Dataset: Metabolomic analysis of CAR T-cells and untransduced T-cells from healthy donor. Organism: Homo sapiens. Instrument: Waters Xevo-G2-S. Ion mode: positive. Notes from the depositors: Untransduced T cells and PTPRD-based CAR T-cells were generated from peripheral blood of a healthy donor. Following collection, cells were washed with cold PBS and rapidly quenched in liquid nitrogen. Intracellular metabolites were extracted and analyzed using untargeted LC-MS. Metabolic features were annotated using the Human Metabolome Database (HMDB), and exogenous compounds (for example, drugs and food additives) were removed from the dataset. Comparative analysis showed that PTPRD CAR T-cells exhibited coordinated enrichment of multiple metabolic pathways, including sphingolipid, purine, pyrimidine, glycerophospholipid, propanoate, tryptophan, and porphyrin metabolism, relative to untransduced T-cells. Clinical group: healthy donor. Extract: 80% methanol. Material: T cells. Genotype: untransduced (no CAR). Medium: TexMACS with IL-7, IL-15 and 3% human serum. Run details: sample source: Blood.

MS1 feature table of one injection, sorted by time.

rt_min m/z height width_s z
5.33 788.089 6.6e4 5 1
5.33 992.389 6.5e4 5 -
5.33 774.481 6.2e4 5 -
5.33 603.991 6.2e4 5 -
5.33 603.865 6.2e4 4 -
5.33 996.386 6.0e4 5 -
5.33 728.103 6.0e4 5 3
5.33 689.703 5.8e4 5 1
5.33 714.271 5.8e4 5 -
5.33 840.151 5.8e4 5 3
5.33 999.176 5.8e4 5 1
5.33 811.108 5.7e4 4 -
5.33 836.311 5.5e4 6 3
5.33 709.137 5.4e4 5 -
5.33 622.867 5.2e4 5 -
5.33 622.742 5.1e4 5 2
5.33 839.983 4.9e4 5 3
5.33 604.116 4.7e4 5 -
5.33 603.740 4.6e4 5 2
5.33 624.508 4.6e4 5 -
5.33 624.373 4.6e4 5 -
5.33 690.560 4.4e4 5 -
5.33 622.994 4.4e4 5 -
5.33 1240.484 4.3e4 5 2
5.33 998.575 4.3e4 5 1
5.33 656.907 4.2e4 5 -
5.33 811.309 4.2e4 5 -
5.33 657.576 4.1e4 5 -
5.33 550.110 4.1e4 5 -
5.33 836.145 4.1e4 4 3
5.33 886.438 4.0e4 5 1
5.33 838.806 4.0e4 5 1
5.33 810.907 4.0e4 5 -
5.33 697.600 4.0e4 5 -
5.33 833.975 3.9e4 5 -
5.33 676.425 3.9e4 4 -
5.33 714.414 3.8e4 5 -
5.33 569.306 3.7e4 5 -
5.33 622.616 3.7e4 5 2
5.33 774.682 3.5e4 5 -
5.33 675.757 3.4e4 5 -
5.33 773.881 3.3e4 5 -
5.33 764.294 3.2e4 5 -
5.33 697.433 3.2e4 5 3
5.33 716.980 3.2e4 5 -
5.33 624.233 3.1e4 5 2
5.33 1000.379 3.1e4 4 -
5.33 624.614 2.9e4 5 -
5.33 1240.234 2.9e4 4 2
5.33 703.707 2.9e4 5 -
5.33 717.123 2.9e4 5 -
5.33 1244.727 2.8e4 4 -
5.33 999.379 2.7e4 4 -
5.33 839.135 2.7e4 5 -
5.33 1008.176 2.7e4 5 -
5.35 374.609 3.5e4 5 3
5.35 281.208 3.0e4 5 -
5.40 377.173 3.8e4 8 -
5.40 787.721 3.2e4 9 -
5.41 918.337 6.6e4 10 3
5.41 699.465 5.9e4 6 1
5.41 787.437 5.7e4 10 -
5.41 918.171 5.1e4 9 3
5.41 787.292 4.9e4 11 -
5.41 787.578 4.4e4 10 -
5.41 787.150 3.6e4 10 -
5.43 158.016 5.4e4 45 -
5.47 171.113 9.1e4 24 1
5.47 617.370 4.3e4 4 -
5.47 617.119 3.1e4 4 2
5.47 494.097 3.1e4 4 -
5.48 128.961 1.8e5 45 -
5.48 850.616 3.7e4 6 1
5.50 494.245 3.5e4 5 1
5.53 433.241 2.2e5 5 1
5.57 319.198 1.1e5 6 1
5.59 407.222 1.0e5 7 1
5.59 113.973 5.0e4 90 -
5.59 263.125 3.2e4 7 1
5.60 495.189 7.1e4 7 1
5.62 262.132 3.3e4 4 -
5.65 759.228 4.7e4 5 -
5.65 759.028 4.3e4 6 -
5.65 948.783 3.5e4 5 -
5.65 948.534 2.8e4 5 2
5.65 775.039 2.8e4 5 2
5.67 467.285 1.6e5 10 1
5.67 759.431 3.3e4 8 -
5.71 416.320 2.1e5 4 1
5.71 393.497 1.3e5 4 -
5.71 437.253 5.5e4 6 1
5.71 455.217 4.3e4 4 -
5.76 362.271 1.7e5 4 1
5.76 340.288 3.1e4 4 -
5.78 317.127 3.4e4 4 -
5.78 296.195 3.0e4 4 -
5.79 216.083 8.0e4 5 -
5.79 273.153 3.0e4 5 -
5.79 402.266 2.9e4 5 -
5.81 215.143 6.0e4 5 1
5.81 385.238 2.8e4 5 -
5.83 334.188 3.1e4 5 -
5.86 303.166 6.5e4 4 -
5.86 538.275 3.6e4 5 1
5.90 319.199 1.4e5 4 1
5.90 421.203 4.4e4 6 1
5.93 260.207 1.4e5 4 -
5.93 333.180 1.3e5 6 -
5.93 259.136 5.2e4 5 -
5.95 289.185 5.1e4 8 1
5.95 423.255 3.5e4 13 1
5.96 567.412 2.8e4 4 1
5.96 209.095 2.8e4 5 -
5.98 996.685 1.0e5 5 1
5.98 332.899 1.0e5 5 3
5.98 498.844 8.0e4 5 2
6.00 640.446 6.4e4 6 2
6.00 1279.887 4.5e4 6 1
6.00 320.976 4.3e4 6 -
6.00 521.298 3.4e4 6 -
6.03 320.725 4.7e4 6 2
6.03 427.298 3.8e4 6 3
6.04 511.315 2.2e5 6 1
6.04 539.220 1.3e5 6 1
6.04 363.228 1.0e5 6 1
6.04 375.882 2.7e4 278 -
6.06 713.483 1.3e5 5 1
6.06 451.252 1.1e5 8 1
6.08 357.243 1.4e5 4 2
6.10 289.125 3.6e4 4 -
6.10 357.117 3.4e4 5 -
6.11 437.755 1.9e5 4 -
6.11 437.542 1.7e5 4 -
6.11 437.583 1.4e5 4 -
6.11 432.523 1.2e5 4 -
6.11 499.248 1.2e5 5 1
6.11 415.491 1.2e5 4 -
6.11 481.284 6.6e4 6 1
6.11 219.132 5.3e4 4 2
6.11 371.258 3.5e4 5 -
6.11 459.258 3.1e4 4 -
6.16 309.141 4.0e4 5 -
6.20 132.058 7.6e4 5 -
6.20 145.047 4.4e4 90 -
6.20 582.305 3.2e4 5 1
6.22 446.297 3.6e4 4 -
6.22 429.267 3.3e4 4 -
6.23 170.131 1.5e5 4 -
6.23 226.094 8.1e4 4 -
6.23 142.134 5.3e4 5 -
6.23 152.119 3.2e4 4 -
6.23 202.160 3.2e4 4 -
6.23 124.123 3.0e4 4 -
6.23 153.104 2.8e4 4 -
6.25 477.271 4.5e4 6 1
6.25 259.260 4.5e4 5 2
6.27 372.254 4.9e4 4 -
6.27 104.017 2.8e4 225 -
6.30 430.280 2.5e5 4 1
6.30 465.233 5.1e4 5 1
6.32 516.345 3.8e4 6 1
6.34 289.182 1.3e5 5 1
6.34 499.317 4.4e4 5 1
6.34 467.284 4.0e4 11 1
6.34 391.225 4.0e4 5 -
6.35 565.329 5.3e4 4 1
6.35 215.996 3.2e4 10 1
6.37 555.346 2.0e5 6 1
6.37 363.228 1.4e5 4 1
6.37 347.196 7.0e4 7 -
6.37 358.273 3.0e4 4 -
6.37 312.226 2.7e4 4 -
6.37 317.182 2.7e4 4 -
6.40 178.173 4.4e4 4 1
6.42 495.282 1.1e5 8 1
6.44 583.250 1.2e5 5 1
6.44 333.214 5.1e4 9 1
6.44 345.180 3.3e4 4 -
6.47 543.278 1.6e5 4 1
6.47 525.314 7.1e4 5 1
6.47 241.147 5.7e4 4 2
6.47 549.295 5.1e4 5 1
6.47 415.288 3.7e4 4 -
6.49 407.258 8.6e4 6 1
6.51 194.131 2.2e5 11 1
6.51 226.160 9.6e4 10 1
6.51 405.241 2.8e4 4 -
6.54 303.166 8.8e4 4 1
6.58 490.328 3.5e4 4 -
6.58 473.298 2.9e4 5 1
6.63 521.300 6.8e4 6 1
6.63 339.154 2.7e4 5 -
6.66 560.375 8.0e4 6 1
6.66 609.359 7.5e4 4 1
6.66 581.306 4.3e4 6 1
6.68 599.376 1.7e5 5 1
6.68 543.347 7.0e4 5 1
6.68 509.264 5.6e4 5 1
6.68 511.315 4.1e4 10 1
6.70 416.283 1.2e5 4 1
6.70 399.256 4.9e4 4 -
6.70 437.215 4.5e4 4 -
6.73 475.364 3.6e4 5 -
6.75 435.255 4.5e4 6 -
6.77 579.310 3.6e4 5 1
6.78 539.312 1.1e5 7 1
6.78 236.144 2.8e4 4 -
6.79 407.258 1.6e5 3 1
6.79 276.148 1.2e5 5 1
6.79 402.303 4.8e4 3 -
6.81 548.410 2.3e5 4 1
6.81 587.308 1.8e5 4 1
6.81 569.344 6.5e4 5 1
6.81 593.325 6.3e4 4 1
6.81 263.161 5.4e4 4 2
6.81 136.039 2.7e4 15 -
6.83 627.279 9.6e4 6 1
6.83 391.226 8.5e4 4 1
6.86 451.288 1.1e5 5 1
6.86 341.250 5.8e4 4 -
6.88 435.255 3.0e4 4 -
6.90 449.273 7.6e4 5 1
6.90 377.244 5.6e4 9 1
6.90 333.214 3.5e4 4 -
6.91 539.313 2.3e5 4 1
6.91 534.359 3.1e4 3 -
6.93 389.210 4.4e4 4 -
6.95 239.110 1.3e5 6 1
6.95 361.212 2.8e4 5 -
6.96 643.406 1.4e5 6 1
6.96 565.330 8.9e4 6 1
6.96 653.389 8.4e4 4 1
6.98 436.211 1.4e5 5 1
6.98 604.405 1.3e5 5 1
6.98 587.377 1.1e5 4 1
6.98 316.175 6.0e4 5 -
6.98 625.336 5.9e4 5 1
6.98 313.165 3.0e4 5 2
6.98 333.192 2.8e4 7 -
7.02 467.269 6.9e4 9 1
7.02 553.294 5.1e4 5 1
7.02 555.344 3.1e4 10 1
7.05 347.196 7.6e4 4 1
7.05 259.058 2.7e4 5 -
7.07 229.116 2.5e5 5 1
7.07 130.076 2.4e5 5 1
7.07 205.114 1.6e5 5 1
7.07 143.044 1.4e5 6 -
7.07 243.064 1.1e5 5 1
7.07 289.073 1.0e5 5 1
7.07 291.095 9.1e4 5 -
7.07 285.081 8.4e4 5 -
7.07 266.102 7.3e4 4 -
7.07 146.072 7.3e4 5 -
7.07 170.074 7.0e4 5 -
7.07 163.558 6.9e4 5 2
7.07 331.087 6.6e4 5 -
7.07 132.091 6.3e4 5 1
7.07 531.200 4.5e4 4 -
7.07 118.075 4.4e4 5 -
7.07 287.092 4.3e4 4 -
7.07 144.092 4.3e4 5 -
7.07 315.108 4.0e4 5 1
7.07 332.078 3.7e4 5 -
7.07 187.101 3.7e4 5 -
7.07 115.063 2.8e4 5 -
7.07 117.067 2.7e4 5 -
7.08 460.314 1.7e5 4 1
7.08 583.343 8.3e4 7 1
7.08 443.286 7.0e4 4 1
7.08 481.246 6.2e4 5 -
7.08 623.341 3.6e4 5 1
7.12 569.791 2.0e5 4 -
7.12 296.175 1.9e5 4 2
7.12 592.441 1.6e5 4 1
7.12 631.338 1.1e5 4 1
7.12 327.163 9.2e4 4 2
7.12 613.375 5.6e4 5 1
7.12 637.355 5.1e4 4 -
7.12 304.159 4.6e4 4 2
7.12 285.177 3.9e4 4 2
7.14 479.285 4.9e4 5 -
7.15 170.110 9.0e4 4 -
7.15 475.365 3.8e4 4 -
7.15 171.114 3.3e4 7 -
7.17 186.237 2.4e5 8 1
7.17 451.289 2.2e5 5 1
7.17 671.311 9.6e4 5 1
7.17 446.334 7.2e4 5 -
7.17 233.220 4.3e4 5 1
7.17 429.305 3.1e4 5 -
7.19 507.354 3.5e4 4 2
7.20 495.318 8.8e4 6 1
7.22 435.257 2.0e5 4 1
7.22 583.344 1.7e5 5 1
7.22 687.436 1.3e5 5 1
7.24 697.419 7.8e4 4 1
7.24 360.205 3.9e4 4 2
7.24 355.212 3.8e4 5 2
7.26 493.303 8.8e4 5 1
7.27 338.190 2.2e5 4 2
7.27 648.436 1.5e5 5 1
7.27 631.408 1.1e5 4 1
7.27 609.361 9.9e4 5 1
7.27 669.366 7.0e4 5 1
7.27 335.181 5.0e4 4 2
7.27 327.197 4.2e4 4 -
7.29 421.274 5.8e4 10 1
7.32 209.218 1.2e5 8 1
7.32 511.298 9.7e4 6 1
7.32 597.325 4.1e4 5 -
7.34 460.236 3.4e4 5 1
7.34 375.193 2.8e4 5 -
7.34 599.374 2.8e4 10 1
7.38 627.373 6.9e4 7 -
7.38 667.370 2.9e4 5 1
7.39 433.241 3.7e4 4 -
7.41 613.637 2.4e5 4 -
7.41 307.198 1.6e5 4 2
7.41 349.179 1.5e5 4 2
7.41 326.176 1.0e5 4 2
7.41 636.470 1.0e5 4 1
7.41 339.235 5.5e4 5 1
7.41 675.368 4.7e4 4 -
7.41 350.174 4.2e4 4 -
7.41 657.404 3.8e4 4 1
7.41 296.207 3.2e4 4 2
7.41 681.386 2.8e4 4 -
7.43 504.344 1.6e5 5 1
7.43 487.316 6.7e4 5 1
7.43 525.274 5.4e4 4 -
7.46 731.466 1.2e5 6 1
7.48 377.225 7.9e4 5 2
7.48 741.450 7.8e4 6 1
7.48 391.226 7.0e4 6 1
7.48 382.219 5.7e4 5 -
7.48 523.314 4.3e4 9 -
7.50 715.341 4.8e4 5 -
7.50 333.176 3.3e4 8 -
7.52 495.319 2.0e5 5 1
7.52 627.373 9.4e4 6 1
7.52 539.348 7.3e4 6 1
7.52 490.363 6.6e4 4 -
7.54 692.466 1.5e5 5 1
7.54 349.212 1.2e5 5 2
7.54 675.437 8.0e4 5 1
7.54 713.397 6.7e4 5 1
7.54 357.195 6.6e4 5 -
7.54 338.221 4.7e4 5 2
7.54 224.144 4.0e4 3 -
7.54 368.190 3.8e4 3 2
7.56 653.391 9.6e4 5 1
7.56 271.148 7.9e4 4 -
7.56 229.160 6.9e4 11 1
7.58 474.330 6.0e4 3 -
7.58 593.328 3.0e4 5 1
7.59 537.333 6.5e4 4 -
7.61 641.355 2.8e4 5 -
7.63 555.328 9.1e4 7 1
7.63 273.189 8.5e4 9 1
7.63 465.304 6.2e4 10 1
7.63 234.225 2.7e4 5 -
7.64 671.402 5.2e4 6 -
7.64 504.266 4.4e4 4 -
7.64 321.156 3.2e4 5 -
7.66 337.197 2.5e5 5 2
7.66 337.725 1.7e5 5 2
7.66 348.191 1.6e5 5 2
7.66 318.221 1.5e5 5 2
7.66 371.193 1.3e5 5 2
7.66 525.332 7.3e4 5 1
7.66 481.301 6.5e4 5 -
7.66 680.500 6.4e4 4 1
7.66 569.361 4.6e4 7 1
7.66 349.205 4.0e4 4 -
7.66 437.271 3.8e4 26 1
7.66 326.735 3.4e4 4 2
7.70 399.242 1.2e5 5 2
7.70 775.495 1.0e5 5 1
7.70 216.213 3.3e4 4 -
7.73 404.234 6.1e4 4 2
7.73 785.480 5.8e4 4 1
7.75 548.374 1.2e5 4 1
7.75 531.345 4.9e4 4 1
7.75 569.306 4.5e4 4 -
7.76 241.223 3.2e4 4 -
7.76 347.195 2.9e4 6 -
7.78 371.228 1.3e5 4 2
7.78 736.496 1.3e5 5 1
7.78 379.740 1.1e5 5 2
7.78 360.235 8.5e4 5 2
7.78 379.210 7.4e4 5 -
7.78 671.403 6.0e4 5 1
7.78 757.427 5.8e4 5 1
7.78 390.206 5.5e4 5 2
7.78 719.467 4.8e4 5 1
7.78 413.208 4.7e4 4 2
7.82 697.421 7.5e4 5 1
7.82 583.378 5.9e4 6 1
7.82 391.184 2.9e4 4 -
